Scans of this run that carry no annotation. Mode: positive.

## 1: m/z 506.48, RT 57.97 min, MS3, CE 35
163.0324,2
311.3623,7
447.3484,100
448.0241,2

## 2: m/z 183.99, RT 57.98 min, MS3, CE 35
55.7356,5
59.6806,5
61.9585,8
86.0760,100
125.0314,30
166.1946,17

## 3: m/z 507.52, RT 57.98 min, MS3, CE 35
151.4933,2
163.1351,4
312.2822,5
348.6441,3
447.2715,5
448.4023,100
472.9556,3
475.2436,6
490.7865,2

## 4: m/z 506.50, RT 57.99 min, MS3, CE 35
311.4424,12
323.3526,3
447.3603,100
448.4443,52

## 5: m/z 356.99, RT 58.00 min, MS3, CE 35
161.3416,4
179.0547,4
193.0861,100

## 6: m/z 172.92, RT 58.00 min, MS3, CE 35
59.1181,9
115.0489,33
116.8537,100
145.0560,16

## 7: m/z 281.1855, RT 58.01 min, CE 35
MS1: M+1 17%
136.0443,2
153.1183,3
201.0546,9
218.2090,39
234.1684,100
235.1191,7
263.0576,4

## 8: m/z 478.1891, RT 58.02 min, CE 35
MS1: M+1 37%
192.9896,20
357.0853,100
387.9967,19
419.3589,7
443.0252,8
460.3237,10

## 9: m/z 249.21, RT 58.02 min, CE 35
116.9208,15
172.9436,100
174.1185,9
175.0965,18
189.0552,8
192.1343,13
207.1014,6
221.2333,8
231.0369,25
234.1821,6

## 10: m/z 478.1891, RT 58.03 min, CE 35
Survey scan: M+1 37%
297.2064,10
324.0676,3
357.1091,4
392.2484,3
434.4745,3
436.3683,3
448.1926,4
452.3464,42
462.3469,100
463.2148,4

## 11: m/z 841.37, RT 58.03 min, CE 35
462.4553,87
516.5988,12
534.4259,71
640.3809,17
694.5389,12
703.3856,18
712.2591,60
766.2285,11
769.4188,100
809.2661,14

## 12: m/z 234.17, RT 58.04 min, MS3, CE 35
110.0564,21
124.1163,16
140.1214,40
159.0296,74
161.0449,32
164.2345,13
201.1188,100
202.2662,21
216.1743,11
217.1296,24

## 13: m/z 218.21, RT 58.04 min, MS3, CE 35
80.9466,6
106.8050,7
121.0656,4
124.0541,4
136.1395,17
137.0380,37
138.0925,100
145.0834,12
159.0338,13
201.1989,53

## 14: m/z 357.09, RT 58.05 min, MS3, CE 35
146.8596,6
193.0893,100
194.7799,3

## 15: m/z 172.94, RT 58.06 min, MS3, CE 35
115.0341,77
117.0715,100
158.9978,21

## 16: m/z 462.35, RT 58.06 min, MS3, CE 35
263.2683,14
325.2458,28
389.2874,87
400.1764,16
402.3683,85
418.3272,41
434.0664,83
444.3044,100
445.3091,35
447.2000,18

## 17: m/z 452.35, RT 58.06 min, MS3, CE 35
203.0408,54
285.4415,31
287.0282,28
290.2473,56
297.9644,17
379.2596,100
406.2704,18
417.2338,26
434.3138,92

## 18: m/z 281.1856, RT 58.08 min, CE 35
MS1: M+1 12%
152.0261,3
153.0282,2
201.1362,8
217.1492,2
218.1974,35
234.1742,100
235.2575,8
263.3043,3

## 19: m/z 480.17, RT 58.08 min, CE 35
297.2455,6
434.3222,3
436.2729,2
444.3380,2
448.2625,4
451.4207,2
452.3370,35
462.2421,100
463.1994,5

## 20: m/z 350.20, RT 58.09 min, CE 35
304.1434,3
315.0118,4
331.1650,3
332.2809,100
333.1659,3

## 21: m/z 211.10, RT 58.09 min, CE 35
136.9637,6
151.1165,6
155.0389,96
164.8820,11
169.1919,7
175.1052,21
179.0940,5
183.0924,9
192.9756,100
199.1876,4

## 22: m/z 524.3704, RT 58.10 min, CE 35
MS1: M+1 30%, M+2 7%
184.1469,9
185.0714,5
287.1594,5
375.1171,18
397.4328,6
421.3454,5
480.3819,5
494.2772,51
507.4016,77
508.3266,100

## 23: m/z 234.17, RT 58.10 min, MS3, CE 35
109.9142,24
124.0120,22
140.0212,49
159.0873,70
161.1485,25
192.1156,17
201.0567,100
202.1153,37
216.2599,29
217.1347,31

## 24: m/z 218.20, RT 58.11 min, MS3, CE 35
53.9913,12
136.2669,17
137.1346,12
138.0354,100
145.0079,14
159.1082,7
161.1939,7
173.2041,23
190.0674,12
201.1297,88

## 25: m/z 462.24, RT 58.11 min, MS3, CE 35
325.5591,18
389.1439,27
399.4390,16
402.1483,100
416.1921,17
418.3396,18
434.3543,72
444.2268,72
445.3169,49
447.2074,22

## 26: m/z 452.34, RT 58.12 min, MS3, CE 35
271.3588,15
285.4319,15
290.5070,44
298.2472,48
330.2222,34
379.0196,36
390.2831,32
392.5663,94
408.2223,30
434.4691,100

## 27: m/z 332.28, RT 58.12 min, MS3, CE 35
171.0516,8
201.1286,91
229.2457,100
324.0255,13

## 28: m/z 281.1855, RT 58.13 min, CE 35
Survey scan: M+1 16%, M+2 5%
201.1205,9
218.2191,33
234.1838,100
235.1922,7
263.0099,4

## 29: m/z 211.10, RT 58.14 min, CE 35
111.0294,3
113.8621,5
137.0203,11
154.9790,81
165.0690,5
175.1192,29
179.1183,11
183.0353,7
190.1054,3
193.1116,100

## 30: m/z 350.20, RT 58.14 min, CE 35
332.1976,100
333.3066,2

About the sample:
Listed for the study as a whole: food metagenome, blank sample
Mass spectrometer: LTQ-FT (Thermo Fisher Scientific)
Sample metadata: food: Pork sausage Vienna; organism: food metagenome
Data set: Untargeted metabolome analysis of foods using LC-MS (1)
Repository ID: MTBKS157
